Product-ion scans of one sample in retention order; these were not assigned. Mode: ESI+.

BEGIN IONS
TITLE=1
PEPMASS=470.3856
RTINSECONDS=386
95.0860 58
99.0440 43
109.0999 40
205.0744 47
220.9270 45
227.1965 37
228.2014 45
258.1928 54
325.2794 49
326.3055 40
332.1995 45
337.0541 41
355.2042 43
360.7104 80
412.3650 55
435.9571 48
468.3436 41
470.3889 100
END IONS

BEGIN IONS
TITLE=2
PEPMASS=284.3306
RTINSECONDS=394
82.0259 6
124.1231 7
135.1131 4
149.0223 4
153.1344 6
165.0882 4
167.1431 4
205.1966 4
216.9295 4
217.1931 4
219.2134 4
231.2019 4
235.2121 6
259.1901 6
265.1576 5
265.2126 4
267.1975 6
284.3311 100
END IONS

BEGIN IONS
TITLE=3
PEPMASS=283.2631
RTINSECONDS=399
85.1006 49
95.0866 68
97.0480 47
97.1009 54
109.0988 45
111.1170 79
121.1001 90
125.1329 84
137.1311 75
143.1043 47
153.1321 50
157.1133 46
199.1663 48
205.1910 49
209.1873 51
213.1866 57
247.2406 100
265.2573 74
END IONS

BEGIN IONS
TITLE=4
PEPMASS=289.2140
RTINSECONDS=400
107.0478 38
204.9349 25
220.9324 100
228.9286 46
273.8777 19
287.2018 27
289.2111 52
END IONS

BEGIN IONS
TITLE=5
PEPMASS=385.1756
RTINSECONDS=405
82.9431 26
154.0682 23
168.1030 29
175.1314 16
254.9732 20
283.1596 18
300.2802 3
315.2188 19
344.2263 15
366.1443 13
367.8503 16
383.2669 15
385.1763 100
END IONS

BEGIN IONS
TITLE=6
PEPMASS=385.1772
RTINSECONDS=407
105.9399 36
109.0978 37
118.0835 36
165.0883 42
219.1664 32
267.9651 43
286.1650 31
297.2841 27
301.1250 39
324.3173 34
327.0815 31
340.2732 32
344.1270 42
351.2922 46
369.2321 25
383.1836 36
383.2711 33
385.1754 100
END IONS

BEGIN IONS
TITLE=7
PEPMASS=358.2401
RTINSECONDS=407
105.0334 33
163.0732 100
163.1007 48
184.1201 48
195.1733 32
197.2339 40
229.0850 37
276.2877 28
281.1030 33
288.9291 45
290.2180 34
301.1630 30
318.8826 38
319.2305 32
338.3415 81
339.2875 30
339.3428 33
341.2112 38
END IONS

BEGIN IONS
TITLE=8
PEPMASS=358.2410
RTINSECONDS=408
105.0355 77
123.0866 49
163.0734 100
193.0822 35
215.1095 37
268.2712 38
284.1711 51
289.0069 49
289.2131 36
293.7269 45
308.3360 55
324.2261 38
325.2829 41
338.1863 46
338.3422 52
338.3874 39
339.3468 37
341.2137 54
END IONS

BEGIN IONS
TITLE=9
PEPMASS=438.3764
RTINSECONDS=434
89.0564 29
133.0837 25
145.0500 14
151.0972 11
177.1117 10
191.0519 12
193.1376 10
195.1179 12
272.2681 13
330.2459 12
341.2532 12
353.2998 17
356.7870 10
367.2563 13
375.8278 11
421.3503 100
422.3557 25
438.3727 19
END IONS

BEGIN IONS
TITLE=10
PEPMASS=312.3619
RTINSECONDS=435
115.0745 5
116.9781 4
170.9660 5
179.1772 5
214.9580 1
256.0604 4
260.1707 5
261.7635 2
269.1870 3
270.0553 3
312.3627 100
END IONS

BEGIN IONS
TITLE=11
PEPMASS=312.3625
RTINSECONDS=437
90.9734 3
151.1436 5
213.2011 5
223.2228 3
237.1064 5
253.0694 4
255.1164 5
295.2211 6
301.1942 3
312.3618 100
END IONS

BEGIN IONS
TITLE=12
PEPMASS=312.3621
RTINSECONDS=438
101.0742 5
135.1179 1
177.0520 4
207.0719 5
209.1194 2
214.0902 4
256.2670 3
258.2406 5
259.2799 1
261.0627 3
264.2619 5
272.1729 4
281.8034 5
293.1718 5
312.3627 100
END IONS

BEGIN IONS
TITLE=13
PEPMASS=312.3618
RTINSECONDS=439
111.1234 6
125.1308 7
135.0464 4
149.0565 4
176.1539 3
188.1150 5
213.1287 6
237.1585 4
288.9227 6
312.3609 100
END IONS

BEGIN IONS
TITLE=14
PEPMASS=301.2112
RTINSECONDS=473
90.9754 19
131.0862 28
137.1381 35
140.9141 20
187.1456 28
198.2207 26
218.0878 3
223.1664 33
241.2352 25
247.1716 17
247.2466 34
258.2408 39
283.1466 21
285.0330 15
285.0733 18
298.3375 11
301.2108 100
END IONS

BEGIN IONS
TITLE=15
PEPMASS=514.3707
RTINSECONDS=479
89.0629 62
105.0376 39
133.0922 46
140.0659 42
149.0585 100
157.1259 40
191.1042 42
263.1452 38
290.1505 41
295.1974 46
313.2766 47
384.2255 40
437.3447 49
477.3609 38
481.3526 38
504.8689 54
505.8441 45
511.4303 41
END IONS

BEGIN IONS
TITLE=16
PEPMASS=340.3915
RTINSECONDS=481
81.0692 9
137.1311 7
141.1030 9
141.1242 6
155.1065 7
162.9093 6
163.0972 7
180.0991 1
191.9956 5
196.0549 7
303.3043 8
320.2368 4
321.3205 6
322.3141 5
322.9961 3
323.2998 8
330.2857 11
340.3921 100
END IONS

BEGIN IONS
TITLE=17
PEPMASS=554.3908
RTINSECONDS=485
81.0299 7
87.0446 8
99.0434 11
129.0571 8
137.1312 9
256.7353 7
259.1233 7
267.2663 10
309.1991 8
311.0650 8
311.2934 100
312.2961 35
313.2943 9
412.7408 8
545.8892 11
546.3786 11
548.3643 13
554.3876 10
END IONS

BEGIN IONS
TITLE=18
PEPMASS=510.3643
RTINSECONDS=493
89.0600 10
95.0493 5
105.0723 5
109.1008 6
124.0902 5
133.0849 9
177.1079 8
191.0301 4
267.2689 8
302.2097 4
311.2940 100
312.2959 20
360.7108 4
493.4243 7
501.8535 5
503.8735 9
504.3297 20
510.3613 5
END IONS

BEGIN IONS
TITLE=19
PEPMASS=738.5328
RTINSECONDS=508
97.0677 6
101.0931 6
117.0920 8
144.0797 7
155.0719 6
173.1523 10
179.0043 6
231.1922 10
269.7168 16
302.2079 8
311.2947 100
312.2955 18
328.9720 7
348.7859 7
379.9435 7
400.9606 8
736.7292 7
738.5361 11
END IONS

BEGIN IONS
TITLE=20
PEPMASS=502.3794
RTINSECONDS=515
99.1192 22
101.0950 36
108.0828 25
111.0731 25
115.1119 60
117.0902 100
132.9844 23
145.1267 23
158.9677 24
162.0352 25
173.1519 42
174.1623 26
175.1322 54
199.1286 24
221.1353 21
231.2033 25
233.1719 36
499.4115 25
END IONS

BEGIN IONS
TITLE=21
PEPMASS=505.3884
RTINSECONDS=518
89.0580 81
102.0660 44
109.1021 64
117.0921 52
133.0897 53
163.1480 64
166.0939 50
170.0212 52
183.2178 46
187.1375 54
188.1178 46
199.1203 42
254.1505 52
362.2196 100
370.7405 46
371.7426 46
496.8791 50
499.3556 74
END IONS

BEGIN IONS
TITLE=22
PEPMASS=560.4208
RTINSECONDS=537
87.0465 11
115.1106 53
117.0908 100
118.0934 14
137.1019 10
168.8414 10
173.1533 39
174.1555 16
175.1314 34
175.1555 13
225.0385 10
233.1748 23
261.2012 10
283.1804 12
291.2189 13
334.2525 11
483.3781 12
549.3501 11
END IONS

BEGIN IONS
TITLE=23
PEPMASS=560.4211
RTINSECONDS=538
99.0790 12
101.0949 15
115.0739 22
115.1122 73
117.0909 100
117.1158 20
135.1008 19
157.1409 13
173.1543 47
175.1331 70
176.1362 29
204.1548 13
233.1732 33
234.1759 24
291.2234 19
354.8038 13
523.4724 14
527.0533 13
END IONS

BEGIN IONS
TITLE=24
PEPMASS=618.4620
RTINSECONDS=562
81.0336 12
87.0465 12
101.0954 21
115.1123 93
117.0916 100
153.0931 12
157.1261 17
164.9172 17
173.1553 92
175.1335 72
203.1611 14
203.2116 13
214.1576 13
231.1959 41
233.1750 24
261.2110 13
291.2201 15
349.2482 24
END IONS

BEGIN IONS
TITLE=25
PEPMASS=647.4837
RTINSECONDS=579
99.0805 20
101.0992 25
115.1110 46
116.8471 22
117.0894 82
145.1221 24
159.1409 19
160.9592 22
164.9202 24
173.1543 100
174.1459 20
175.1333 71
233.1744 22
240.7388 22
269.7194 23
291.2152 22
370.3799 21
454.7978 19
END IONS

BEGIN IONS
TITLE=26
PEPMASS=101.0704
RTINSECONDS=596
87.1226 2
101.0712 100
END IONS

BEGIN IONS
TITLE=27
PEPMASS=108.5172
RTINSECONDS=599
77.9987 18
82.9957 13
86.0058 59
87.0037 100
88.0228 12
89.0047 13
90.9471 49
90.9810 13
95.0123 25
96.0083 50
97.0069 12
98.0133 67
99.0116 25
100.0118 10
102.9596 9
104.0152 17
105.0131 14
106.0114 12
END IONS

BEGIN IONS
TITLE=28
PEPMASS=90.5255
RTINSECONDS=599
74.9358 3
79.0178 39
79.9988 6
80.0201 7
87.0033 19
87.9128 5
88.0224 100
END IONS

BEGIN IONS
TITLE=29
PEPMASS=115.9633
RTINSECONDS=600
76.9401 46
83.0410 95
97.9864 35
104.0091 93
105.8622 16
113.9597 69
115.9661 100
END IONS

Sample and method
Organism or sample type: Homo sapiens
MS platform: maXis
Run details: time: week 8; method: C18 positive ESI, maXis Q-TOF; material: skin swab, Armpit; treatment: personal products resumed; clinical group: healthy
Project: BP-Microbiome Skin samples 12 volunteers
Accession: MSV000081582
